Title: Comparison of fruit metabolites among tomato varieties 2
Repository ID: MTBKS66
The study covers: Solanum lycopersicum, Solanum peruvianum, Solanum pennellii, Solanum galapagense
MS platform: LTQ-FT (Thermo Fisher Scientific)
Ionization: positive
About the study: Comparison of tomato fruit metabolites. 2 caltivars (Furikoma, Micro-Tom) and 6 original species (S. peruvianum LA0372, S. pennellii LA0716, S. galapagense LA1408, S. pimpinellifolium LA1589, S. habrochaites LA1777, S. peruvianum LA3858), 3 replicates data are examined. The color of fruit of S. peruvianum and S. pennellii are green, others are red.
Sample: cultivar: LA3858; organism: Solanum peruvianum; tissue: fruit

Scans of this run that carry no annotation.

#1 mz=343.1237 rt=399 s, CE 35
idx	m/z (Th)	norm. int.
1	146.8546	46
2	163.0693	56
3	243.2188	105
4	272.2200	122
5	280.0692	102
6	287.0580	74
7	290.1221	181
8	298.0112	128
9	314.3928	239
10	325.0908	1000
11	325.9308	60

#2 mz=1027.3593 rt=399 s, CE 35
idx	m/z (Th)	norm. int.
1	684.2832	1000

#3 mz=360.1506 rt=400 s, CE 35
idx	m/z (Th)	norm. int.
1	127.1417	44
2	163.0831	62
3	180.0813	68
4	198.1975	45
5	258.9932	45
6	276.7664	62
7	288.9921	132
8	306.7644	172
9	324.1353	129
10	324.8080	1000
11	342.1605	108
12	342.9496	703

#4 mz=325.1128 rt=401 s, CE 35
idx	m/z (Th)	norm. int.
1	127.0340	100
2	145.0305	127
3	162.9867	232
4	253.0413	109
5	258.9244	142
6	268.1653	205
7	269.2087	47
8	271.0128	275
9	288.7842	1000
10	307.1928	51

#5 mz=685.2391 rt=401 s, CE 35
idx	m/z (Th)	norm. int.
1	342.7505	396
2	354.7443	1000
3	667.3398	589

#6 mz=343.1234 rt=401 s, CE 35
idx	m/z (Th)	norm. int.
1	126.9020	281
2	275.0945	189
3	287.1251	368
4	297.2197	144
5	314.1351	553
6	324.7463	1000
7	325.3538	775

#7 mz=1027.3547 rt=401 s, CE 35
idx	m/z (Th)	norm. int.
1	339.4530	1000

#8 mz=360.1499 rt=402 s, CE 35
idx	m/z (Th)	norm. int.
1	127.1426	41
2	163.0551	51
3	180.0513	56
4	198.0133	48
5	276.8596	70
6	289.0422	134
7	306.9394	146
8	324.2154	180
9	324.8386	1000
10	342.6798	753

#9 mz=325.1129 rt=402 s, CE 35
idx	m/z (Th)	norm. int.
1	127.0404	139
2	145.0244	187
3	162.9997	278
4	247.0974	44
5	252.9818	95
6	259.1160	97
7	268.1660	576
8	269.2631	142
9	271.0942	319
10	288.2184	153
11	288.9183	1000

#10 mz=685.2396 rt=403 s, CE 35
idx	m/z (Th)	norm. int.
1	324.3717	171
2	331.3647	498
3	342.6943	199
4	429.1038	1000
5	473.1319	212
6	487.8884	184
7	602.8703	679

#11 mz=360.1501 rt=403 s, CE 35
idx	m/z (Th)	norm. int.
1	127.0629	72
2	163.0163	55
3	180.0638	77
4	198.1533	48
5	276.8096	59
6	288.9636	153
7	307.1607	53
8	324.3571	292
9	325.0052	1000
10	342.2711	223
11	342.9258	620

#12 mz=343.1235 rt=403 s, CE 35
idx	m/z (Th)	norm. int.
1	108.9695	162
2	162.9537	94
3	167.0331	75
4	203.8456	537
5	237.9650	460
6	274.0394	69
7	275.2195	243
8	280.3209	279
9	295.1524	140
10	307.2643	519
11	315.9762	249
12	324.9796	1000
13	327.0769	190

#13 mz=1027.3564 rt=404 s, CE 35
idx	m/z (Th)	norm. int.
1	863.0409	1000

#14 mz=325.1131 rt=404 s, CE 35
idx	m/z (Th)	norm. int.
1	127.1057	103
2	145.0855	167
3	162.9427	237
4	253.0820	57
5	258.9186	98
6	268.1850	1000
7	269.2457	203
8	271.0186	296
9	288.7528	896
10	307.1275	73

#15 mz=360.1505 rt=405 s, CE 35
idx	m/z (Th)	norm. int.
1	163.0131	71
2	198.1698	59
3	258.9625	42
4	288.8925	111
5	306.7497	121
6	323.7766	58
7	324.8089	1000
8	342.2189	115
9	342.8223	570

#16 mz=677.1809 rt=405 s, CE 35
idx	m/z (Th)	norm. int.
1	317.1562	135
2	334.9771	1000
3	472.7654	100
4	600.5377	186
5	609.2287	92
6	620.9274	57
7	658.8145	209

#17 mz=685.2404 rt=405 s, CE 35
idx	m/z (Th)	norm. int.
1	342.9549	142
2	351.2735	143
3	386.0527	439
4	441.3783	629
5	473.0063	1000
6	639.1956	452
7	666.4105	382

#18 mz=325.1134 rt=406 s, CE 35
idx	m/z (Th)	norm. int.
1	127.1315	80
2	145.0850	116
3	163.0807	173
4	253.1700	46
5	259.0082	82
6	268.1922	1000
7	269.2090	187
8	271.0428	178
9	288.1894	99
10	288.8681	535
11	307.2017	45

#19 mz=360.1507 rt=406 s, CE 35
idx	m/z (Th)	norm. int.
1	145.0295	58
2	162.9767	66
3	180.0683	42
4	198.0899	44
5	276.9243	47
6	288.8704	191
7	306.7758	128
8	324.2293	284
9	324.8947	1000
10	342.7196	937

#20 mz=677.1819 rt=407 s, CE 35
idx	m/z (Th)	norm. int.
1	335.0805	1000
2	394.9803	334
3	397.2246	320
4	459.8380	324
5	497.3590	759
6	641.0066	859

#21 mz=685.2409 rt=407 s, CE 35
idx	m/z (Th)	norm. int.
1	441.0320	882
2	614.5587	1000
3	641.0457	944

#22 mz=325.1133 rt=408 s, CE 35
idx	m/z (Th)	norm. int.
1	127.1127	57
2	144.9943	89
3	162.9701	145
4	258.9734	68
5	268.1868	1000
6	269.2117	221
7	271.0627	163
8	288.9652	421
9	307.0391	47

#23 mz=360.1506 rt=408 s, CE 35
idx	m/z (Th)	norm. int.
1	127.0429	71
2	145.1684	44
3	163.1077	43
4	180.0731	64
5	288.8424	142
6	306.9104	182
7	324.0547	138
8	324.8365	1000
9	342.1158	143
10	342.9506	775

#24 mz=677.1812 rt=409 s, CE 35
idx	m/z (Th)	norm. int.
1	456.6597	1000
2	617.2495	281

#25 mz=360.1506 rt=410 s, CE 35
idx	m/z (Th)	norm. int.
1	127.1402	52
2	162.9494	56
3	180.1547	65
4	198.1284	48
5	276.7307	49
6	288.9827	123
7	307.1218	61
8	324.1174	158
9	324.8289	1000
10	342.1403	138
11	342.9176	620

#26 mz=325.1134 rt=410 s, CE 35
idx	m/z (Th)	norm. int.
1	127.0949	58
2	145.0663	93
3	147.1207	52
4	162.9230	145
5	252.9890	48
6	268.1629	1000
7	269.2026	257
8	271.0705	131
9	288.9842	349

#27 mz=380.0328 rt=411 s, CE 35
idx	m/z (Th)	norm. int.
1	311.9170	1000

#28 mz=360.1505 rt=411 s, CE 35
idx	m/z (Th)	norm. int.
1	127.1421	64
2	163.0191	45
3	180.1589	53
4	258.7116	59
5	276.9505	58
6	288.9318	172
7	306.7141	144
8	324.1195	138
9	324.9373	1000
10	342.0091	118
11	342.8893	740

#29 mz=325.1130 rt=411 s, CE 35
idx	m/z (Th)	norm. int.
1	147.0247	62
2	162.9741	63
3	268.1604	1000
4	269.1917	328
5	270.9467	44
6	288.9008	126
7	307.0542	57

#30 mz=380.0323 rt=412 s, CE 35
idx	m/z (Th)	norm. int.
1	311.9695	1000

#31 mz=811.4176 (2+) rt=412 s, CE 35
idx	m/z (Th)	norm. int.
1	666.2122	135
2	680.3820	645
3	723.0173	180
4	728.0153	73
5	736.3743	180
6	737.0057	1000
7	737.9110	57
8	788.4902	305
9	793.7119	110
10	1066.4775	63
11	1164.5144	85
12	1165.5157	190
13	1166.5139	67
14	1222.6235	85

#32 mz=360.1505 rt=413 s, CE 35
idx	m/z (Th)	norm. int.
1	127.1414	46
2	162.9532	52
3	179.9771	78
4	258.7475	40
5	288.9564	106
6	307.1431	47
7	324.7131	1000
8	342.2354	133
9	342.9004	627

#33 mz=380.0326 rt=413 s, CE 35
idx	m/z (Th)	norm. int.
1	311.9313	1000

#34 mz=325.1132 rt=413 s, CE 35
idx	m/z (Th)	norm. int.
1	147.1738	74
2	162.9560	43
3	268.1508	1000
4	269.1851	377
5	288.9763	94
6	307.0623	61

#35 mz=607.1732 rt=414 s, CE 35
idx	m/z (Th)	norm. int.
1	363.2975	93
2	395.2791	1000

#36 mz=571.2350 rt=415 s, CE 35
idx	m/z (Th)	norm. int.
1	186.0634	57
2	204.1540	937
3	222.0196	78
4	350.1078	1000
5	367.9153	142
6	407.0349	73
7	424.9486	299
8	541.5251	414
9	542.5370	54
10	553.0281	289
11	561.3810	52

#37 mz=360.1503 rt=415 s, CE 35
idx	m/z (Th)	norm. int.
1	119.0936	99
2	136.0626	172
3	163.0677	75
4	180.1504	57
5	198.0718	45
6	258.9775	70
7	289.0213	133
8	306.6957	148
9	324.1342	215
10	324.8483	1000
11	341.9629	153
12	342.9239	768

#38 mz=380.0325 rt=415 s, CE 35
idx	m/z (Th)	norm. int.
1	311.9849	1000

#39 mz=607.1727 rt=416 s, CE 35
idx	m/z (Th)	norm. int.
1	363.3408	64
2	395.2422	1000
3	396.3530	54

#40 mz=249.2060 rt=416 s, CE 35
idx	m/z (Th)	norm. int.
1	101.0125	68
2	115.0382	382
3	117.0134	142
4	173.1396	1000
5	174.9930	70
6	231.0458	367
7	232.1342	117

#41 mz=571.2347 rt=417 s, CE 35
idx	m/z (Th)	norm. int.
1	186.1061	53
2	204.0932	871
3	221.9989	109
4	350.1367	1000
5	368.0370	160
6	407.1367	73
7	424.9598	243
8	541.5075	395
9	542.4920	59
10	553.1294	235
11	561.8328	70

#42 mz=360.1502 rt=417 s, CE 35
idx	m/z (Th)	norm. int.
1	119.0602	389
2	127.0520	55
3	136.0497	1000
4	162.9761	45
5	180.0393	64
6	198.0948	56
7	288.8394	161
8	307.1303	70
9	323.7667	45
10	324.3794	234
11	325.0385	821
12	342.1514	211
13	342.8940	734

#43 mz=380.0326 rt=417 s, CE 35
idx	m/z (Th)	norm. int.
1	311.9091	1000

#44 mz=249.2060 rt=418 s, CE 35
idx	m/z (Th)	norm. int.
1	101.1037	53
2	115.0931	357
3	117.1000	123
4	173.0587	1000
5	175.1110	82
6	231.0394	486
7	232.1213	159

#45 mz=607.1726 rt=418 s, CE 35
idx	m/z (Th)	norm. int.
1	363.2761	72
2	395.2183	1000
3	396.1781	65

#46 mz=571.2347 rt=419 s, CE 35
idx	m/z (Th)	norm. int.
1	204.0515	872
2	222.1070	94
3	350.0948	1000
4	367.9270	128
5	406.9880	74
6	424.8575	301
7	492.1284	56
8	505.9713	76
9	540.0901	65
10	541.5737	759
11	542.5117	101
12	553.0646	298
13	561.2612	88
14	561.9587	57

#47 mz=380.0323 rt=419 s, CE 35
idx	m/z (Th)	norm. int.
1	311.9240	1000

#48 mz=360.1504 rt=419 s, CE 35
idx	m/z (Th)	norm. int.
1	119.1353	516
2	136.0755	1000
3	180.1014	42
4	288.9965	80
5	307.0991	41
6	324.7387	506
7	341.9122	93
8	342.8372	339

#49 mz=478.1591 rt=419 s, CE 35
idx	m/z (Th)	norm. int.
1	136.1052	863
2	144.9852	177
3	162.9823	54
4	289.0484	203
5	298.0950	819
6	299.0310	55
7	306.2364	53
8	307.2030	63
9	324.8164	658
10	342.8237	71
11	450.4173	46
12	460.1324	1000

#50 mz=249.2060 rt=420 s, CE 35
idx	m/z (Th)	norm. int.
1	101.0911	70
2	115.1437	309
3	117.0649	129
4	173.0283	1000
5	175.1665	66
6	231.0037	446
7	232.0161	157

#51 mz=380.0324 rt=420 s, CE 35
idx	m/z (Th)	norm. int.
1	311.9373	1000

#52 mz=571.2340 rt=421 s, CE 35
idx	m/z (Th)	norm. int.
1	204.1826	385
2	350.1500	549
3	367.9423	69
4	408.3710	44
5	425.1140	102
6	482.8612	51
7	492.1106	56
8	506.5311	69
9	539.4641	43
10	541.5800	1000
11	542.3562	161
12	543.0530	52
13	553.0696	165
14	561.5607	118

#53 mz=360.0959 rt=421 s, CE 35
idx	m/z (Th)	norm. int.
1	118.9955	474
2	136.0944	1000
3	276.6943	70
4	288.8941	96
5	324.3024	142
6	324.9653	574
7	342.7854	435

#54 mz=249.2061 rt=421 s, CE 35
idx	m/z (Th)	norm. int.
1	101.0920	47
2	115.0468	310
3	117.0173	125
4	173.0430	1000
5	175.0319	86
6	231.0378	368
7	232.1623	94

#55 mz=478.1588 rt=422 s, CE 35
idx	m/z (Th)	norm. int.
1	136.1126	863
2	163.0700	136
3	258.7674	95
4	270.9554	73
5	287.9445	93
6	288.9431	298
7	298.0106	448
8	298.7741	59
9	306.7230	139
10	315.2469	126
11	315.9736	516
12	324.3977	65
13	325.0500	353
14	460.1206	1000

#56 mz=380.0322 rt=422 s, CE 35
idx	m/z (Th)	norm. int.
1	311.9322	1000

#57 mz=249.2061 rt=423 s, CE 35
idx	m/z (Th)	norm. int.
1	101.0686	42
2	115.0246	318
3	172.9843	1000
4	175.1286	60
5	231.0399	201
6	232.1145	54

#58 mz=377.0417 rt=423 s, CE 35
idx	m/z (Th)	norm. int.
1	307.9924	300
2	309.0479	1000

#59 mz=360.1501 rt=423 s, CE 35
idx	m/z (Th)	norm. int.
1	119.0678	240
2	136.1234	397
3	162.9054	96
4	264.2385	47
5	276.8833	80
6	288.8627	91
7	306.6821	117
8	324.0806	110
9	324.9814	1000
10	342.2207	318
11	342.8380	724

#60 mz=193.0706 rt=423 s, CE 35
idx	m/z (Th)	norm. int.
1	81.0584	45
2	97.0790	162
3	123.0476	82
4	128.9454	181
5	137.1467	105
6	145.8673	84
7	147.0714	1000
8	149.1686	54
9	151.0977	140
10	152.0740	254
11	157.1020	59
12	165.0040	243
13	175.1814	445
14	183.7963	238

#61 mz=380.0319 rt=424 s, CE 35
idx	m/z (Th)	norm. int.
1	311.9439	1000

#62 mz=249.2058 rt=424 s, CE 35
idx	m/z (Th)	norm. int.
1	101.0715	62
2	115.0427	359
3	117.0788	122
4	173.0994	1000
5	175.0500	86
6	231.0674	173
7	232.1415	72

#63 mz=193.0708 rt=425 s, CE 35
idx	m/z (Th)	norm. int.
1	121.1413	66
2	128.9710	114
3	133.1352	69
4	135.1447	124
5	147.1574	1000
6	149.1291	111
7	151.9516	220
8	153.1193	67
9	156.9973	73
10	161.1243	129
11	164.8162	89
12	170.1638	66
13	175.1377	801
14	176.2071	53

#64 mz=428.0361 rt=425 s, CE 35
idx	m/z (Th)	norm. int.
1	136.0671	1000
2	330.1136	161
3	348.2293	84
4	410.0650	102

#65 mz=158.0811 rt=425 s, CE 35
idx	m/z (Th)	norm. int.
1	70.0773	1000

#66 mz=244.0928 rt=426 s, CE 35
idx	m/z (Th)	norm. int.
1	112.0354	1000

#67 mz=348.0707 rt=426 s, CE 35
idx	m/z (Th)	norm. int.
1	118.9993	47
2	136.0882	1000

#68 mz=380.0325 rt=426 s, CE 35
idx	m/z (Th)	norm. int.
1	311.9342	1000

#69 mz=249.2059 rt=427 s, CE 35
idx	m/z (Th)	norm. int.
1	117.1153	94
2	136.0881	90
3	173.0298	520
4	193.1478	63
5	203.1295	183
6	213.1072	150
7	214.1783	438
8	217.1476	42
9	221.1644	103
10	227.8483	105
11	231.0550	1000
12	232.0972	923

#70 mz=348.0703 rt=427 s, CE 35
idx	m/z (Th)	norm. int.
1	119.0970	44
2	136.0537	1000

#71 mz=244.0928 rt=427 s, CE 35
idx	m/z (Th)	norm. int.
1	112.0440	1000

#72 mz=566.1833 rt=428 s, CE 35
idx	m/z (Th)	norm. int.
1	219.2178	66
2	244.0564	1000
3	345.0859	72
4	348.3279	105
5	363.3632	100
6	404.2041	104
7	433.2334	213
8	434.2366	123
9	439.4777	117
10	468.2683	122
11	503.3416	90
12	509.0223	185
13	548.3969	72
14	549.2835	240

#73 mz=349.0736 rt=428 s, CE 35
idx	m/z (Th)	norm. int.
1	136.0846	1000
2	137.0720	999

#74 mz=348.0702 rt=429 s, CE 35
idx	m/z (Th)	norm. int.
1	119.1217	56
2	136.0546	1000

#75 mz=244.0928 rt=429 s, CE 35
idx	m/z (Th)	norm. int.
1	112.0531	1000

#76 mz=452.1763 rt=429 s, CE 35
idx	m/z (Th)	norm. int.
1	130.1702	1000
2	305.0065	59
3	319.9954	204
4	330.7360	54
5	434.2156	66

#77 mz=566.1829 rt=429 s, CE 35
idx	m/z (Th)	norm. int.
1	244.0505	1000
2	256.8358	63
3	339.1898	144
4	350.1841	72
5	376.1783	53
6	385.8489	59
7	388.3841	58
8	396.4856	79
9	434.1657	293
10	446.1662	56
11	466.9318	60
12	532.1345	80
13	547.3827	195
14	548.4409	150

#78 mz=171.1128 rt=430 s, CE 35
idx	m/z (Th)	norm. int.
1	69.0341	86
2	71.0695	41
3	97.1073	252
4	99.0699	83
5	111.0801	593
6	113.0726	125
7	125.0848	524
8	126.9623	148
9	129.1512	154
10	139.0089	1000
11	142.0266	44
12	143.1142	406
13	153.1967	365
14	154.0984	80

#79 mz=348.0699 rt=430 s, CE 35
idx	m/z (Th)	norm. int.
1	119.1219	52
2	136.0866	1000

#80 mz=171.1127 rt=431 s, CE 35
idx	m/z (Th)	norm. int.
1	69.0479	53
2	83.0824	91
3	89.1220	475
4	97.1068	171
5	111.0531	180
6	125.1578	158
7	139.0903	1000
8	143.0620	135
9	153.0871	173

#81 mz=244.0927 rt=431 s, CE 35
idx	m/z (Th)	norm. int.
1	112.0621	1000

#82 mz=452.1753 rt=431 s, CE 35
idx	m/z (Th)	norm. int.
1	130.1556	1000
2	214.8987	63
3	272.1569	48
4	320.3587	80
5	323.0167	110
6	336.1569	59
7	380.1937	52
8	387.3071	108
9	405.8260	56
10	434.1615	341

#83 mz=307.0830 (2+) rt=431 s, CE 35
idx	m/z (Th)	norm. int.
1	130.0523	866
2	242.7298	340
3	269.5781	340
4	270.2998	55
5	275.6862	523
6	289.1614	47
7	298.6169	1000
8	355.0703	975
9	356.1597	78
10	381.0389	48
11	409.1362	108
12	484.1157	504
13	485.1563	80
14	538.0851	127

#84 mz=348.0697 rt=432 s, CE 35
idx	m/z (Th)	norm. int.
1	119.0780	42
2	136.0930	1000

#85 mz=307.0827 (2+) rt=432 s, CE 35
idx	m/z (Th)	norm. int.
1	130.0866	893
2	242.7209	283
3	269.6196	211
4	275.5847	445
5	276.2407	42
6	289.0208	61
7	298.6711	1000
8	355.1126	993
9	356.0750	99
10	380.9868	46
11	409.1465	117
12	484.1237	635
13	485.1929	95
14	538.1723	131

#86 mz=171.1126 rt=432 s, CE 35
idx	m/z (Th)	norm. int.
1	125.1455	219
2	127.0593	84
3	139.1343	1000
4	143.0542	79
5	153.0917	243

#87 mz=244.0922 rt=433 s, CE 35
idx	m/z (Th)	norm. int.
1	112.0973	1000

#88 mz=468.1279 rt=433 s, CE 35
idx	m/z (Th)	norm. int.
1	307.1932	1000
2	450.0623	132

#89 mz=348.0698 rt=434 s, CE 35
idx	m/z (Th)	norm. int.
1	119.1161	47
2	136.0824	1000

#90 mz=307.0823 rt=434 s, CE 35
idx	m/z (Th)	norm. int.
1	130.1017	1000
2	242.7627	363
3	289.0809	147
4	299.1914	90

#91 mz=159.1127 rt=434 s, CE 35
idx	m/z (Th)	norm. int.
1	115.0262	51
2	117.0750	46
3	131.0527	93
4	141.0139	1000
5	142.1857	58
